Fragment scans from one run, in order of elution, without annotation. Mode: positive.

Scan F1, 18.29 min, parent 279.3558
121.0759 | 18; 139.0721 | 21; 145.0163 | 23; 149.1021 | 30; 157.0979 | 41; 167.0394 | 21; 171.1282 | 51; 173.1581 | 26; 177.0244 | 52; 191.1022 | 19; 207.1578 | 23; 208.0721 | 100; 209.1033 | 21; 264.0219 | 40

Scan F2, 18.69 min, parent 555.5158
361.7751 | 41; 362.8901 | 37; 449.2695 | 40; 467.2529 | 40; 491.3313 | 38; 509.6535 | 32; 509.9192 | 33; 511.2073 | 100; 512.2662 | 47; 530.6412 | 55; 533.9973 | 41; 536.3087 | 38; 542.8126 | 35; 552.7351 | 40

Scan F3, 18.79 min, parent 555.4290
455.2743 | 41; 490.8145 | 39; 493.9850 | 34; 494.6751 | 35; 495.1810 | 38; 495.5453 | 38; 495.9691 | 47; 496.7665 | 45; 509.8211 | 38; 511.2312 | 100; 536.2068 | 33; 537.1520 | 37; 547.2717 | 35; 553.3384 | 35

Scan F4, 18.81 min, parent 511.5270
446.6523 | 58; 449.2273 | 56; 467.2137 | 100; 468.2398 | 64; 468.7666 | 54; 488.7831 | 58; 491.3529 | 52; 492.3258 | 68; 493.3945 | 43; 494.0340 | 61; 497.1186 | 47; 504.7549 | 50; 506.5960 | 46; 506.9587 | 43

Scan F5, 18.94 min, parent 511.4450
463.9127 | 48; 467.1711 | 47; 476.1106 | 56; 482.7617 | 59; 484.5797 | 62; 486.9150 | 55; 488.0384 | 54; 489.4983 | 56; 490.7740 | 52; 491.4508 | 58; 492.3013 | 100; 492.5739 | 66; 494.0198 | 58; 500.9477 | 46

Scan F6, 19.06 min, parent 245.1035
120.0817 | 100; 172.9490 | 20; 186.1436 | 23; 189.0305 | 11; 199.0811 | 20; 200.0531 | 13; 201.0842 | 13; 209.0415 | 30; 215.0884 | 65; 217.0895 | 62; 225.0762 | 27; 225.9375 | 13; 226.0970 | 9; 226.9249 | 28

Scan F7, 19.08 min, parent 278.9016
104.8659 | 41; 147.1872 | 37; 149.0191 | 61; 163.0494 | 29; 170.0140 | 27; 176.1408 | 32; 177.0913 | 66; 191.1336 | 61; 208.0164 | 94; 234.0490 | 100; 235.0218 | 40; 253.7639 | 29; 260.1751 | 30; 261.1276 | 92

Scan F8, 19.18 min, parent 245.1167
120.0774 | 89; 143.0533 | 13; 144.0838 | 16; 172.9829 | 29; 186.1261 | 33; 189.2122 | 13; 197.1377 | 30; 200.1469 | 14; 201.1681 | 33; 209.1018 | 32; 215.1738 | 44; 216.0362 | 32; 217.1321 | 100; 225.1158 | 18

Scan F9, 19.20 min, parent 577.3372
174.9595 | 58; 176.9480 | 71; 189.0845 | 97; 191.0842 | 81; 215.0796 | 89; 252.0848 | 54; 327.1591 | 58; 515.9282 | 100; 517.0531 | 82; 532.6162 | 61; 538.7404 | 78; 549.1324 | 59; 553.5643 | 81; 569.7098 | 54

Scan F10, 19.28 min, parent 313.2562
109.1262 | 100; 111.0897 | 29; 123.0847 | 31; 132.9317 | 23; 137.1545 | 35; 177.0218 | 36; 237.0564 | 25; 239.2570 | 38; 257.2868 | 31; 293.9749 | 52; 295.0121 | 42; 295.2020 | 24; 303.7450 | 43; 310.2407 | 35

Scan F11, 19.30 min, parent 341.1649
149.0059 | 76; 151.1530 | 62; 164.0840 | 52; 247.2014 | 100; 265.1412 | 65; 279.1719 | 77; 283.1194 | 76; 285.1074 | 100; 294.7935 | 58; 295.7142 | 54; 318.2578 | 96; 321.1636 | 60; 323.3802 | 77; 327.1255 | 52

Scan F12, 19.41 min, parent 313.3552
126.1451 | 55; 137.1161 | 31; 159.0221 | 44; 257.2719 | 41; 271.0635 | 30; 279.3350 | 41; 282.9907 | 67; 285.1473 | 65; 288.1472 | 52; 289.8513 | 44; 290.7620 | 100; 291.8029 | 65; 302.2876 | 83; 308.0240 | 67

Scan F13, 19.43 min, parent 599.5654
527.4592 | 30; 552.6777 | 25; 553.9543 | 10; 557.5257 | 46; 564.9902 | 37; 570.5817 | 6; 571.8130 | 46; 575.0241 | 67; 575.4010 | 75; 575.7152 | 44; 577.2177 | 67; 579.7773 | 100; 583.4316 | 76; 594.8021 | 15

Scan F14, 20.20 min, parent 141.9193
120.0404 | 23; 130.8640 | 100

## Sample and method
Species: Fungi
MS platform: amaZon X
Preparation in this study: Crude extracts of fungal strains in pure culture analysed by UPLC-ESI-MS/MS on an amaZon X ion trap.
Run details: method: UPLC-ESI-MS/MS, amaZon X; setting: root endosphere isolate; material: crude extract of pure fungal culture
Data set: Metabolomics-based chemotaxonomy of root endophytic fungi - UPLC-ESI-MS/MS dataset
